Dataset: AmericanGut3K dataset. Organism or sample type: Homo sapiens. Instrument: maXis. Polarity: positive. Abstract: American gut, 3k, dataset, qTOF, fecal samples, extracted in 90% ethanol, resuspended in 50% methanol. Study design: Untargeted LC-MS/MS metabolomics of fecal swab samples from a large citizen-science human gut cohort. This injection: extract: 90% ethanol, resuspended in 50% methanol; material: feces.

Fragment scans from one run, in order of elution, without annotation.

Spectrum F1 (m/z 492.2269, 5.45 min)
mass: [105.033,149.059,150.062,160.990,179.002,197.011,215.022,267.052,285.062,334.096,335.100,335.170,371.077,389.085,475.107]
intensity: [10,21,2,4,4,5,4,3,3,100,13,2,4,3,12]

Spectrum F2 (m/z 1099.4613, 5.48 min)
mass: [113.057,119.089,139.079,157.102,171.113,178.092,182.106,208.105,219.120,271.149,273.158,298.168,315.210,371.169,373.168,452.251,453.168,455.173,475.311,517.203,538.296,589.338,663.395,671.184,698.125,739.361,859.385,919.394,920.269,979.413,988.363,1039.448,1040.448,1095.519,1097.641,1099.466]
intensity: [5,4,5,9,4,6,5,5,10,5,6,4,8,5,5,5,4,4,6,4,8,6,6,4,5,4,9,10,5,21,5,12,10,6,5,100]

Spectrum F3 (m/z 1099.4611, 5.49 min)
mass: [117.069,152.079,154.083,159.078,181.101,195.118,199.109,207.118,213.127,219.138,221.135,235.145,247.131,247.153,280.145,337.098,339.192,359.192,396.232,422.521,459.264,477.267,547.310,551.838,578.369,739.329,767.367,888.383,919.387,979.428,1039.426,1055.443,1063.644,1096.499,1096.547,1099.456]
intensity: [4,5,4,5,7,7,4,6,5,4,4,6,4,6,4,4,5,4,4,6,6,6,4,4,4,10,4,6,5,5,10,4,4,6,5,100]

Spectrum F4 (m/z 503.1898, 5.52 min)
mass: [78.059,99.029,101.059,105.033,113.097,125.052,129.094,149.059,150.061,151.076,151.113,183.061,193.086,209.142,215.024,258.078,264.119,271.712,292.196,293.105,303.191,315.178,337.122,342.274,356.246,359.141,403.248,439.939,440.145,440.481,460.171,465.281,465.326,466.360,486.937,501.289]
intensity: [5,4,3,5,3,3,5,100,13,4,3,3,10,3,3,3,4,3,3,8,3,4,6,4,4,3,3,3,4,4,5,4,5,4,3,10]

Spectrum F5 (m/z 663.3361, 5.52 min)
mass: [123.077,143.106,149.062,151.032,171.100,215.118,250.113,253.141,266.097,325.104,331.188,333.205,337.103,337.228,339.260,339.293,347.160,369.201,373.716,375.217,383.182,393.254,399.251,417.146,425.295,437.215,437.480,475.246,537.331,543.335,585.374,597.034,626.322,627.378,661.344,663.331]
intensity: [5,12,5,4,9,5,7,8,6,5,6,5,100,12,6,5,9,6,6,5,5,5,5,4,5,10,5,6,5,4,5,5,7,4,18,75]

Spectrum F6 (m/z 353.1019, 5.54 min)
mass: [75.023,86.106,97.029,132.070,151.058,152.152,173.940,193.092,195.100,197.157,202.895,203.124,211.150,216.091,217.162,223.154,229.075,233.078,234.074,243.215,255.018,255.074,291.071,294.075,306.165,319.261,320.192,335.126,335.220,347.107,351.223,353.098]
intensity: [3,2,2,3,3,4,5,4,2,4,2,3,3,4,3,3,4,100,9,8,3,3,4,3,4,4,2,4,6,6,6,41]

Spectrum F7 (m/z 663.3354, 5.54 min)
mass: [133.097,145.097,189.117,207.133,223.128,231.098,249.108,250.117,263.047,277.104,316.119,335.218,337.107,337.229,338.107,345.262,345.864,347.164,348.157,349.201,353.104,370.432,418.305,424.193,435.271,437.204,445.366,470.281,475.233,630.351,648.405,660.302,660.441,660.931,661.402,663.337]
intensity: [4,5,4,5,4,4,11,4,4,4,4,12,100,4,10,4,4,11,6,4,9,4,3,4,4,4,5,4,11,4,4,4,4,4,11,96]

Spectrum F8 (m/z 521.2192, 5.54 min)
mass: [99.041,105.031,106.037,117.090,119.068,121.081,149.059,150.061,151.062,153.087,163.082,184.074,193.084,193.160,194.089,263.252,293.100,294.100,295.114,307.123,337.124,338.134,369.099,375.248,385.163,410.151,411.291,483.195,503.178,518.321,519.254,519.321,519.368]
intensity: [3,10,3,4,2,2,100,20,3,4,3,28,6,2,2,2,36,5,4,2,8,3,2,2,2,3,3,2,3,3,4,6,3]

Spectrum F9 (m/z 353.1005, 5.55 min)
mass: [77.003,85.100,107.045,128.100,128.140,149.056,149.095,153.055,177.124,185.135,189.126,195.104,200.985,203.142,204.080,221.108,231.166,233.079,234.083,239.081,247.128,261.225,262.233,271.128,279.228,283.170,292.222,293.127,294.084,323.126,332.116,333.291,335.199,336.192,337.241,353.097]
intensity: [3,2,2,3,2,3,2,3,3,3,3,4,3,2,2,2,3,100,12,2,3,4,4,3,2,4,3,2,3,4,4,3,3,3,3,65]

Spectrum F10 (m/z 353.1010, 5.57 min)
mass: [91.059,110.065,123.118,125.112,127.086,142.156,151.097,177.953,189.163,207.087,221.154,233.077,233.146,234.043,234.079,239.124,240.912,261.226,266.208,269.153,285.032,291.252,315.188,319.184,325.206,331.305,335.286,336.239,346.230,351.200,351.246,353.100]
intensity: [7,4,3,4,3,7,3,4,3,3,4,100,4,3,3,3,4,3,7,5,7,4,3,4,5,4,8,5,5,6,6,89]

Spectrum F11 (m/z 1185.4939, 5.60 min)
mass: [117.067,158.112,183.097,197.090,205.118,226.130,235.148,251.143,269.149,321.319,330.198,339.203,341.174,371.148,383.243,384.243,503.277,548.424,563.302,706.320,757.037,885.363,945.410,946.442,1005.434,1005.648,1006.440,1065.437,1125.364,1125.479,1126.431,1128.502,1181.516,1181.722,1182.552,1185.488]
intensity: [7,5,6,5,5,6,5,7,5,5,5,5,5,6,10,6,6,6,7,6,5,6,7,5,19,6,10,8,6,18,5,6,8,6,6,100]

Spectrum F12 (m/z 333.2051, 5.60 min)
mass: [105.034,139.111,149.058,150.061,165.054,263.229,281.243,289.019,299.255,304.902,333.204]
intensity: [8,3,100,16,4,3,2,2,8,2,14]
